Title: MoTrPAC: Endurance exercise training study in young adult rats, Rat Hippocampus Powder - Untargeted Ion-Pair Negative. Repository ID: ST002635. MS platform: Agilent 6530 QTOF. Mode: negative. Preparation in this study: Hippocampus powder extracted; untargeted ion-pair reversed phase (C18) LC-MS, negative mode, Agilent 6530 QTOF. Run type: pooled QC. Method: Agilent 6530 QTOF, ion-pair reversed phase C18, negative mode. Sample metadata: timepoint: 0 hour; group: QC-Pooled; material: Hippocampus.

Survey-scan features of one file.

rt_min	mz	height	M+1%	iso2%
1.31	863.341	1.3e3	-	-
1.31	1188.578	1.2e3	-	-
1.32	650.292	4.2e3	-	-
1.32	1073.396	4.1e3	42	26
1.32	256.050	3.5e3	-	-
1.32	276.132	2.5e3	-	-
1.32	669.340	1.8e3	-	-
1.32	538.271	1.7e3	-	-
1.32	776.304	1.4e3	-	-
1.32	941.405	1.2e3	-	-
1.32	1125.479	1.2e3	-	-
1.32	686.238	1.2e3	-	-
1.32	1063.479	1.1e3	-	-
1.32	66.991	9.9e2	-	-
1.32	476.188	9.3e2	-	-
1.34	1079.450	2.5e3	69	-
1.34	277.060	2.1e3	-	-
1.34	139.985	2.1e3	-	-
1.34	869.396	1.3e3	-	-
1.34	669.204	1.2e3	-	-
1.34	533.144	9.1e2	-	-
1.36	1045.010	4.2e3	27	-
1.36	452.137	2.7e3	-	-
1.36	283.114	1.9e3	-	-
1.36	226.040	1.8e3	-	-
1.37	590.267	1.7e3	-	-
1.37	796.284	1.4e3	-	-
1.39	307.074	4.3e3	-	-
1.39	569.213	3.6e3	-	-
1.39	1109.491	3.1e3	-	-
1.39	444.198	2.0e3	-	-
1.41	716.286	4.3e3	-	-
1.41	768.281	4.0e3	-	-
1.41	543.170	3.6e3	-	-
1.41	454.147	2.8e3	-	-
1.41	988.373	2.3e3	-	-
1.41	271.081	1.4e3	-	-
1.41	861.201	1.4e3	-	-
1.41	496.193	1.3e3	-	-
1.41	631.160	1.2e3	-	-
1.41	879.288	1.2e3	-	-
1.41	484.148	1.0e3	-	-
1.41	287.007	9.8e2	-	-
1.42	637.215	4.1e3	-	-
1.42	867.256	3.9e3	-	-
1.42	422.050	3.7e3	-	-
1.42	919.251	3.6e3	26	-
1.42	78.960	3.5e3	-	-
1.42	553.119	3.4e3	-	-
1.42	694.138	3.3e3	-	-
1.42	909.302	3.2e3	27	-
1.42	1050.320	2.5e3	-	-
1.42	1008.275	2.3e3	-	-
1.42	684.188	2.0e3	-	-
1.42	982.993	1.9e3	-	-
1.42	242.080	1.8e3	-	-
1.42	748.216	1.6e3	29	-
1.42	1092.366	1.3e3	-	-
1.42	566.165	1.3e3	-	-
1.42	434.082	1.2e3	-	-
1.42	895.256	1.2e3	-	-
1.42	706.174	1.1e3	-	-
1.42	961.300	1.1e3	-	-
1.44	835.158	4.0e3	23	-
1.44	1018.224	3.5e3	26	-
1.44	899.186	2.9e3	-	-
1.44	1030.254	2.3e3	-	-
1.44	1191.335	1.9e3	-	-
1.44	889.238	1.9e3	39	-
1.44	774.139	1.9e3	-	-
1.44	915.157	1.8e3	34	-
1.44	857.139	1.8e3	-	-
1.44	633.122	1.5e3	-	-
1.44	976.175	1.4e3	-	-
1.44	1014.126	1.3e3	-	-
1.44	1102.317	1.2e3	-	-
1.44	1149.292	1.2e3	-	-
1.44	988.207	1.2e3	-	-
1.44	1187.241	1.1e3	-	-
1.44	1068.211	1.1e3	-	-
1.44	1004.180	9.4e2	-	-
1.44	1052.234	9.2e2	-	-
1.46	1060.270	2.8e3	33	-
1.46	758.167	2.4e3	-	-
1.46	617.149	2.4e3	-	-
1.46	1040.206	2.2e3	46	-
1.46	1159.241	2.0e3	-	-
1.46	318.986	2.0e3	-	-
1.46	716.121	1.7e3	-	-
1.46	998.159	1.7e3	-	-
1.46	1056.173	1.7e3	-	-
1.46	1139.178	1.6e3	-	-
1.46	1082.253	1.5e3	-	-
1.46	800.217	1.4e3	-	-
1.46	873.113	1.3e3	-	-
1.46	1020.141	1.3e3	-	-
1.46	1171.275	1.2e3	-	-
1.46	1098.220	1.2e3	-	-
1.46	1155.144	1.1e3	-	-
1.46	732.090	1.1e3	-	-
1.46	879.123	1.0e3	-	-
1.46	1062.187	9.8e2	-	-
1.46	937.139	9.3e2	-	-
1.47	563.069	2.4e3	-	-
1.47	941.235	2.0e3	-	-
1.47	1197.194	1.8e3	-	-
1.47	1181.225	1.8e3	35	-
1.47	1177.133	1.4e3	-	-
1.47	895.094	1.0e3	-	-
1.47	921.169	9.4e2	-	-
1.49	643.070	3.1e3	17	-
1.49	1078.161	1.7e3	-	-
1.49	1134.252	1.4e3	-	-
1.49	685.117	1.2e3	-	-
1.49	661.041	1.1e3	-	-
1.49	59.015	1.0e3	-	-
1.49	1126.139	1.0e3	-	-
1.49	1036.108	9.7e2	-	-
1.49	168.044	9.1e2	-	-
1.51	951.183	3.3e3	26	-
1.51	810.163	2.5e3	-	-
1.51	971.247	2.3e3	33	-
1.51	967.153	1.9e3	-	-
1.51	826.135	1.9e3	32	-
1.51	1130.154	1.8e3	-	-
1.51	1112.264	1.8e3	-	-
1.51	1114.185	1.5e3	-	-
1.51	830.228	1.4e3	-	-
1.51	689.209	1.2e3	-	-
1.51	425.145	1.2e3	-	-
1.51	985.122	1.1e3	-	-
1.51	802.057	1.1e3	-	-
1.52	627.098	3.9e3	26	-
1.52	784.088	3.7e3	-	-
1.52	746.135	3.5e3	-	-
1.52	1092.201	3.2e3	32	-
1.52	1066.125	2.9e3	-	-
1.52	506.144	2.4e3	-	-
1.52	465.100	2.1e3	43	-
1.52	790.098	2.0e3	-	-
1.52	1108.168	1.8e3	-	-
1.52	486.080	1.8e3	-	-
1.52	989.135	1.6e3	-	-
1.52	314.029	1.4e3	-	-
1.52	1106.076	1.4e3	-	-
1.52	943.074	1.3e3	-	-
1.52	953.107	1.1e3	-	-
1.52	1150.214	9.8e2	-	-
1.52	993.227	9.1e2	-	-
1.54	986.126	4.1e3	-	-
1.54	925.107	3.4e3	27	22
1.54	1127.144	3.4e3	25	-
1.54	585.051	3.3e3	17	-
1.54	1072.137	2.3e3	-	-
1.54	174.041	2.0e3	-	-
1.54	1110.089	1.6e3	-	-
1.54	669.144	1.4e3	-	-
1.54	562.073	1.2e3	-	-
1.54	1094.121	1.2e3	-	-
1.54	1148.127	1.1e3	-	-
1.54	649.079	1.1e3	-	-
1.54	1193.170	9.9e2	-	-
1.56	601.022	2.7e3	-	-
1.56	1088.106	2.6e3	-	-
1.56	1193.090	1.4e3	-	-
1.56	965.055	1.2e3	-	-
1.56	760.008	1.1e3	-	-
1.57	1149.127	3.7e3	32	18
1.57	460.005	3.6e3	-	-
1.57	1024.077	2.8e3	-	-
1.57	1165.093	2.6e3	36	26
1.57	888.156	1.9e3	50	-
1.57	1104.075	1.5e3	-	-
1.57	1084.092	1.2e3	39	70
1.57	1067.121	1.1e3	67	-
1.57	1011.118	9.8e2	-	-
1.59	1008.107	3.7e3	30	-
1.59	883.060	3.1e3	27	-
1.59	1171.109	2.3e3	37	-
1.59	905.041	2.3e3	27	-
1.59	1030.091	2.1e3	-	-
1.59	931.118	2.1e3	-	-
1.59	1064.029	1.5e3	-	-
1.59	481.989	1.2e3	-	-
1.59	1084.010	1.1e3	-	-
1.59	477.970	1.1e3	-	-
1.59	987.125	1.0e3	60	-
1.61	303.013	4.1e3	-	-
1.61	867.089	3.6e3	26	-
1.61	947.089	2.8e3	-	-
1.61	764.024	2.6e3	-	-
1.61	742.041	2.5e3	26	-
1.61	1068.041	2.1e3	-	-
1.61	806.070	1.8e3	27	-
1.61	901.027	1.4e3	-	-
1.61	923.009	1.0e3	-	-
1.61	1042.047	9.7e2	-	-
1.62	239.938	3.2e3	-	-
1.62	623.004	2.4e3	-	-
1.62	1192.174	1.4e3	-	-
